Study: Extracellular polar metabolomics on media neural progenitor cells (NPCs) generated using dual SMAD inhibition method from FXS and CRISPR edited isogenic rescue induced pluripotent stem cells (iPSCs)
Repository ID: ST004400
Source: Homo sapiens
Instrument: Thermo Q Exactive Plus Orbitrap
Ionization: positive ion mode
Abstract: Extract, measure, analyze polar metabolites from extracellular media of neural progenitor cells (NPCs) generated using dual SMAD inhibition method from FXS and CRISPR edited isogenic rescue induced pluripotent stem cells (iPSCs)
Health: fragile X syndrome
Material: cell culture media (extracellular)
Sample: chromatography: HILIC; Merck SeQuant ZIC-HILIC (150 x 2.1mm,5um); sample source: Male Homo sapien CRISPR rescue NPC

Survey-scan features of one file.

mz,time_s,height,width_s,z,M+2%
130.134,950,2.9e4,10,-,-
186.076,951,3.9e4,51,-,-
239.106,953,3.2e5,10,-,-
147.076,953,2.7e5,6,-,-
286.237,953,3.4e4,13,-,-
234.185,953,3.3e4,10,-,-
126.103,954,3.0e5,14,-,-
91.055,954,1.1e5,113,-,-
105.106,954,6.9e4,20,-,-
177.102,954,4.6e4,20,-,-
206.102,954,4.5e4,39,-,-
208.133,954,4.2e4,29,-,-
212.105,954,3.8e4,14,-,-
235.913,956,5.8e4,28,-,-
194.129,956,4.6e4,16,-,-
88.080,956,4.3e4,13,-,-
105.045,956,3.7e4,17,-,-
250.093,956,3.5e4,10,-,-
178.072,956,3.4e4,32,-,-
191.081,957,3.1e4,16,-,-
168.102,959,3.6e4,19,-,-
155.982,959,3.6e4,26,-,-
399.013,960,3.8e4,35,-,-
123.060,962,5.5e4,20,-,-
178.134,962,4.2e4,7,-,-
316.189,962,4.0e4,19,-,-
179.081,962,3.6e4,32,-,-
233.914,963,5.7e4,58,-,-
90.080,963,3.9e4,16,-,-
365.206,963,3.7e4,12,-,-
213.094,963,3.5e4,12,-,-
313.175,963,3.5e4,14,-,-
167.107,963,3.4e4,13,-,-
173.201,963,3.4e4,14,-,-
147.983,964,5.4e4,58,-,-
240.142,964,4.5e4,20,-,-
171.076,964,4.2e4,17,-,-
163.144,964,4.1e4,9,-,-
174.112,964,3.9e4,25,-,-
100.025,964,3.6e4,14,-,-
